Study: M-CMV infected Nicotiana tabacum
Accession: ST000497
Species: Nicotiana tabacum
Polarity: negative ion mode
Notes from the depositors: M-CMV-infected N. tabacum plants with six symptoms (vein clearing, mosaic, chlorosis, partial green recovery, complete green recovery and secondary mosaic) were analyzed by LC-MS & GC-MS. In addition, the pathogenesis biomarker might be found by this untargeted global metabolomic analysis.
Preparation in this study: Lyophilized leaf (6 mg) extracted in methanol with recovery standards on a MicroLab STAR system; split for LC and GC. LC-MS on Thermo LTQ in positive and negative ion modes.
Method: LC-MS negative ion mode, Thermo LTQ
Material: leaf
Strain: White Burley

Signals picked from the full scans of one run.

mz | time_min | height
565.0 | 0.73 | 2.1e3
379.9 | 0.73 | 2.0e3
549.0 | 0.73 | 1.9e3
422.2 | 0.73 | 1.9e3
352.0 | 0.73 | 1.9e3
274.2 | 0.73 | 1.8e3
581.7 | 0.73 | 1.5e3
408.9 | 0.73 | 1.5e3
599.6 | 0.73 | 1.0e3
356.2 | 0.74 | 4.7e3
393.1 | 0.74 | 4.3e3
90.2 | 0.74 | 4.0e3
256.9 | 0.74 | 3.8e3
478.3 | 0.74 | 3.7e3
278.2 | 0.74 | 3.6e3
172.1 | 0.74 | 3.5e3
296.9 | 0.74 | 3.5e3
234.1 | 0.74 | 3.1e3
197.0 | 0.74 | 3.1e3
359.8 | 0.74 | 2.8e3
293.0 | 0.74 | 2.7e3
489.0 | 0.74 | 2.6e3
509.1 | 0.74 | 2.5e3
536.0 | 0.74 | 2.4e3
577.4 | 0.74 | 2.2e3
295.0 | 0.74 | 2.2e3
467.8 | 0.74 | 2.2e3
109.0 | 0.74 | 2.2e3
639.9 | 0.74 | 2.1e3
538.0 | 0.74 | 2.1e3
456.0 | 0.74 | 2.0e3
513.0 | 0.74 | 2.0e3
742.0 | 0.74 | 1.8e3
553.6 | 0.74 | 1.7e3
561.0 | 0.74 | 1.6e3
522.8 | 0.74 | 1.4e3
531.6 | 0.74 | 1.4e3
607.7 | 0.74 | 1.2e3
699.7 | 0.74 | 9.2e2
492.9 | 0.75 | 5.2e3
398.7 | 0.75 | 4.1e3
298.0 | 0.75 | 3.9e3
478.0 | 0.75 | 3.6e3
418.2 | 0.75 | 3.1e3
290.1 | 0.75 | 3.1e3
536.9 | 0.75 | 3.1e3
296.2 | 0.75 | 2.8e3
423.2 | 0.75 | 2.7e3
552.3 | 0.75 | 2.7e3
592.9 | 0.75 | 2.3e3
470.7 | 0.75 | 1.7e3
198.1 | 0.75 | 1.6e3
647.1 | 0.75 | 1.2e3
584.8 | 0.75 | 1.1e3
758.0 | 0.75 | 1.1e3
391.1 | 0.76 | 6.2e3
553.0 | 0.76 | 5.8e3
461.0 | 0.76 | 3.3e3
353.0 | 0.76 | 3.2e3
374.9 | 0.76 | 3.0e3
451.2 | 0.76 | 2.9e3
314.2 | 0.76 | 2.7e3
202.0 | 0.76 | 2.2e3
514.8 | 0.76 | 2.1e3
592.0 | 0.76 | 2.1e3
554.8 | 0.76 | 2.0e3
496.0 | 0.76 | 1.9e3
431.0 | 0.76 | 1.9e3
676.7 | 0.76 | 1.8e3
707.5 | 0.76 | 1.7e3
511.2 | 0.76 | 1.2e3
674.6 | 0.76 | 1.2e3
722.7 | 0.76 | 9.5e2
334.9 | 0.76 | 4.5e3
492.1 | 0.76 | 3.2e3
316.1 | 0.76 | 2.7e3
497.8 | 0.76 | 1.6e3
159.1 | 0.77 | 3.6e3
382.9 | 0.77 | 1.8e3
398.2 | 0.77 | 1.6e3
445.0 | 0.77 | 1.4e3
412.3 | 0.77 | 1.3e3
177.0 | 0.78 | 5.8e3
219.9 | 0.78 | 5.1e3
203.0 | 0.78 | 4.0e3
240.0 | 0.78 | 3.0e3
501.8 | 0.78 | 9.6e2
581.2 | 0.78 | 9.1e2
542.9 | 0.78 | 8.8e2
284.1 | 0.79 | 6.4e3
384.0 | 0.79 | 1.8e3
358.2 | 0.79 | 1.6e3
236.7 | 0.80 | 7.5e3
378.6 | 0.80 | 1.3e3
376.5 | 0.80 | 1.1e3
332.8 | 0.80 | 1.0e3
173.1 | 0.81 | 6.6e3
204.1 | 0.81 | 3.2e3
322.5 | 0.81 | 3.2e3
292.8 | 0.81 | 1.7e3
418.7 | 0.82 | 1.8e3
282.7 | 0.82 | 1.5e3
502.4 | 0.82 | 1.3e3
578.6 | 0.82 | 1.0e3
342.1 | 0.83 | 7.4e3
363.0 | 0.83 | 6.0e3
422.9 | 0.83 | 4.7e3
113.1 | 0.83 | 3.6e3
404.0 | 0.83 | 3.0e3
234.0 | 0.83 | 3.4e3
440.9 | 0.83 | 2.3e3
190.2 | 0.84 | 2.2e3
291.0 | 0.84 | 1.1e3
251.8 | 0.84 | 9.1e2
256.2 | 0.85 | 2.4e3
216.1 | 0.86 | 1.0e3
248.1 | 0.86 | 9.6e2
665.1 | 0.87 | 1.1e3
308.2 | 0.87 | 9.2e2
333.1 | 0.87 | 2.7e3
348.9 | 0.87 | 2.0e3
411.0 | 0.87 | 1.6e3
389.0 | 0.87 | 1.1e3
348.3 | 0.87 | 9.9e2
309.2 | 0.88 | 2.6e3
373.0 | 0.88 | 1.5e3
277.9 | 0.88 | 1.2e3
432.6 | 0.88 | 1.1e3
317.1 | 0.88 | 1.0e3
374.0 | 0.88 | 8.8e2
405.0 | 0.88 | 8.8e2
310.4 | 0.89 | 2.9e3
251.2 | 0.89 | 9.1e2
304.0 | 0.91 | 6.4e3
264.9 | 0.92 | 2.6e3
86.4 | 0.92 | 1.8e3
215.1 | 0.92 | 4.5e3
359.0 | 0.95 | 1.3e3
428.6 | 0.95 | 9.0e2
382.3 | 0.97 | 1.1e3
353.8 | 0.99 | 9.8e2
322.8 | 1.00 | 1.9e3
236.1 | 1.00 | 1.8e3
827.2 | 1.01 | 1.0e3
322.1 | 1.01 | 9.1e2
327.2 | 1.01 | 4.6e3
266.9 | 1.02 | 2.0e3
243.1 | 1.03 | 2.0e3
296.4 | 1.03 | 1.3e3
305.0 | 1.04 | 7.4e3
342.2 | 1.04 | 2.8e3
172.0 | 1.06 | 3.6e3
194.1 | 1.06 | 1.5e3
401.9 | 1.06 | 1.1e3
402.6 | 1.07 | 5.4e3
493.2 | 1.07 | 3.8e3
302.9 | 1.07 | 3.8e3
359.1 | 1.07 | 3.7e3
312.0 | 1.07 | 3.1e3
477.3 | 1.07 | 2.3e3
268.2 | 1.07 | 2.3e3
212.0 | 1.07 | 2.2e3
417.1 | 1.07 | 2.0e3
326.5 | 1.07 | 1.7e3
551.1 | 1.07 | 1.4e3
401.1 | 1.07 | 1.3e3
479.4 | 1.07 | 1.2e3
419.1 | 1.07 | 1.2e3
314.8 | 1.07 | 1.2e3
685.2 | 1.07 | 1.1e3
459.1 | 1.07 | 1.1e3
204.2 | 1.07 | 1.1e3
252.3 | 1.07 | 9.4e2
215.0 | 1.08 | 1.3e3
404.1 | 1.08 | 1.3e3
148.1 | 1.09 | 4.1e3
405.1 | 1.09 | 2.8e3
202.1 | 1.09 | 2.2e3
245.0 | 1.09 | 2.1e3
206.0 | 1.09 | 1.2e3
942.4 | 1.09 | 1.1e3
308.0 | 1.09 | 1.1e3
278.9 | 1.11 | 6.7e3
373.2 | 1.11 | 5.0e3
297.1 | 1.11 | 3.3e3
98.2 | 1.11 | 3.2e3
780.4 | 1.11 | 3.1e3
222.1 | 1.13 | 4.3e3
989.2 | 1.13 | 3.7e3
247.1 | 1.13 | 1.9e3
439.2 | 1.13 | 1.0e3
395.1 | 1.14 | 1.1e3
278.6 | 1.15 | 2.4e3
259.1 | 1.15 | 8.9e2
605.0 | 1.15 | 3.5e3
291.1 | 1.15 | 1.2e3
330.1 | 1.16 | 3.0e3
252.8 | 1.16 | 9.6e2
405.1 | 1.17 | 7.1e3
313.1 | 1.17 | 5.3e3
216.1 | 1.17 | 4.4e3
267.1 | 1.17 | 4.0e3
107.9 | 1.17 | 3.6e3
217.0 | 1.17 | 2.4e3
404.1 | 1.17 | 2.3e3
359.1 | 1.17 | 1.5e3
297.2 | 1.17 | 1.4e3
319.0 | 1.17 | 1.1e3
365.1 | 1.17 | 1.0e3
303.0 | 1.17 | 9.0e2
203.1 | 1.18 | 5.3e3
437.0 | 1.18 | 2.7e3
280.9 | 1.18 | 2.5e3
295.0 | 1.18 | 2.5e3
465.9 | 1.18 | 2.1e3
254.3 | 1.18 | 2.1e3
302.0 | 1.18 | 2.0e3
257.9 | 1.18 | 1.7e3
215.3 | 1.18 | 1.3e3
331.1 | 1.18 | 1.3e3
514.0 | 1.18 | 1.0e3
294.2 | 1.18 | 9.3e2
358.1 | 1.19 | 1.3e3
225.9 | 1.19 | 4.2e3
229.8 | 1.19 | 2.0e3
285.2 | 1.19 | 1.7e3
236.0 | 1.19 | 1.3e3
228.1 | 1.19 | 1.1e3
286.0 | 1.19 | 9.1e2
326.9 | 1.22 | 1.5e3
160.2 | 1.22 | 1.1e3
98.0 | 1.23 | 1.8e3
329.1 | 1.24 | 3.6e3
341.2 | 1.24 | 1.1e3
342.0 | 1.25 | 9.5e2
282.1 | 1.26 | 9.2e2
503.2 | 1.27 | 1.5e3
380.1 | 1.27 | 1.3e3
383.2 | 1.27 | 1.2e3
433.1 | 1.28 | 1.2e3
396.8 | 1.28 | 9.5e2
343.9 | 1.28 | 9.0e2
206.9 | 1.28 | 2.1e3
86.3 | 1.28 | 2.0e3
373.2 | 1.28 | 1.2e3
216.2 | 1.28 | 1.1e3
397.2 | 1.28 | 1.0e3
278.1 | 1.28 | 9.0e2
173.1 | 1.29 | 3.6e3
217.0 | 1.29 | 3.2e3
222.1 | 1.29 | 3.0e3
208.0 | 1.30 | 5.7e3
610.2 | 1.30 | 1.2e3
403.0 | 1.30 | 9.6e2
264.2 | 1.31 | 8.8e2
170.0 | 1.32 | 2.0e3
462.3 | 1.32 | 1.3e3
148.1 | 1.32 | 3.6e3
353.1 | 1.32 | 2.0e3
344.2 | 1.32 | 1.3e3
206.2 | 1.32 | 1.1e3
341.1 | 1.32 | 8.9e2
361.1 | 1.33 | 5.2e3
180.0 | 1.33 | 4.5e3
500.3 | 1.33 | 4.3e3
98.2 | 1.33 | 2.9e3
611.2 | 1.33 | 1.5e3
367.1 | 1.33 | 1.3e3
351.1 | 1.33 | 1.2e3
285.1 | 1.34 | 4.9e3
343.1 | 1.34 | 9.8e2
311.1 | 1.35 | 2.1e3
328.4 | 1.35 | 1.1e3
291.2 | 1.36 | 1.5e3
470.4 | 1.36 | 1.1e3
588.9 | 1.36 | 1.0e3
234.2 | 1.36 | 2.8e3
286.1 | 1.36 | 1.5e3
630.9 | 1.36 | 1.4e3
337.2 | 1.36 | 1.1e3
405.1 | 1.36 | 1.0e3
342.7 | 1.37 | 6.0e3
558.3 | 1.37 | 4.4e3
399.2 | 1.37 | 4.2e3
743.4 | 1.37 | 3.2e3
509.2 | 1.37 | 2.4e3
327.0 | 1.37 | 2.4e3
284.3 | 1.37 | 2.2e3
489.1 | 1.37 | 1.6e3
290.1 | 1.37 | 1.5e3
597.2 | 1.37 | 1.1e3
433.3 | 1.37 | 9.2e2
304.2 | 1.38 | 3.4e3
471.4 | 1.38 | 9.5e2
191.0 | 1.39 | 7.3e3
194.9 | 1.39 | 6.1e3
294.6 | 1.39 | 4.8e3
205.1 | 1.39 | 4.0e3
267.0 | 1.39 | 2.8e3
250.9 | 1.39 | 2.7e3
236.3 | 1.39 | 2.6e3
194.2 | 1.39 | 2.0e3
423.3 | 1.39 | 1.7e3
366.3 | 1.39 | 1.1e3
439.3 | 1.39 | 1.1e3
344.1 | 1.39 | 6.5e3
294.4 | 1.39 | 3.1e3
419.2 | 1.39 | 2.3e3
370.1 | 1.39 | 2.2e3
319.2 | 1.39 | 1.3e3
309.1 | 1.39 | 1.3e3
324.1 | 1.39 | 1.2e3
381.2 | 1.39 | 9.3e2
226.2 | 1.40 | 1.0e3
369.0 | 1.41 | 1.0e3
323.1 | 1.42 | 2.9e3
739.3 | 1.42 | 2.1e3
727.3 | 1.42 | 1.4e3
359.2 | 1.42 | 9.4e2
363.1 | 1.42 | 9.2e2
437.1 | 1.43 | 6.6e3
281.1 | 1.43 | 6.5e3
355.1 | 1.43 | 4.0e3
192.1 | 1.43 | 2.6e3
258.1 | 1.43 | 9.3e2
336.6 | 1.43 | 1.9e3
278.2 | 1.43 | 1.1e3
300.1 | 1.43 | 1.0e3
421.2 | 1.44 | 5.9e3
210.1 | 1.44 | 3.2e3
280.2 | 1.44 | 3.1e3
343.0 | 1.44 | 2.3e3
293.1 | 1.44 | 2.1e3
238.0 | 1.44 | 1.7e3
382.2 | 1.44 | 1.2e3
869.2 | 1.45 | 1.8e3
250.3 | 1.45 | 1.6e3
140.0 | 1.45 | 1.2e3
477.3 | 1.46 | 2.3e3
271.2 | 1.46 | 2.0e3
281.1 | 1.47 | 4.6e3
284.2 | 1.47 | 2.5e3
433.2 | 1.47 | 1.5e3
277.1 | 1.47 | 1.3e3
665.1 | 1.47 | 9.9e2
207.0 | 1.47 | 4.5e3
325.2 | 1.47 | 1.8e3
301.2 | 1.48 | 5.8e3
305.1 | 1.48 | 5.4e3
124.9 | 1.48 | 5.3e3
206.1 | 1.48 | 4.7e3
267.0 | 1.48 | 2.8e3
176.0 | 1.48 | 2.2e3
160.2 | 1.48 | 1.3e3
509.1 | 1.48 | 1.1e3
154.1 | 1.49 | 5.1e3
515.2 | 1.49 | 4.8e3
219.1 | 1.49 | 4.1e3
576.6 | 1.49 | 1.7e3
309.2 | 1.49 | 1.6e3
192.9 | 1.50 | 4.6e3
500.2 | 1.50 | 2.2e3
373.2 | 1.50 | 1.5e3
335.2 | 1.51 | 3.9e3
293.1 | 1.51 | 2.4e3
285.1 | 1.51 | 1.7e3
278.5 | 1.51 | 1.5e3
245.1 | 1.51 | 2.2e3
345.1 | 1.51 | 1.8e3
296.2 | 1.51 | 9.4e2
509.2 | 1.52 | 1.2e3
444.2 | 1.52 | 9.9e2
257.1 | 1.53 | 6.6e3
221.0 | 1.53 | 1.4e3
423.2 | 1.53 | 1.4e3
501.2 | 1.54 | 5.7e3
267.1 | 1.54 | 4.2e3
132.1 | 1.54 | 3.9e3
367.2 | 1.54 | 3.7e3
565.3 | 1.54 | 1.3e3
352.3 | 1.54 | 1.0e3
411.2 | 1.54 | 1.0e3
343.2 | 1.55 | 2.8e3
359.2 | 1.56 | 2.2e3
499.3 | 1.56 | 2.1e3
727.3 | 1.56 | 3.3e3
382.2 | 1.56 | 1.6e3
418.4 | 1.56 | 1.4e3
741.0 | 1.56 | 1.2e3
419.2 | 1.57 | 3.7e3
371.0 | 1.57 | 2.2e3
691.4 | 1.57 | 1.7e3
223.9 | 1.57 | 1.4e3
235.1 | 1.57 | 1.4e3
369.1 | 1.57 | 1.1e3
351.1 | 1.57 | 9.3e2
222.2 | 1.58 | 4.1e3
250.4 | 1.58 | 3.0e3
249.1 | 1.58 | 2.2e3
398.9 | 1.59 | 1.7e3
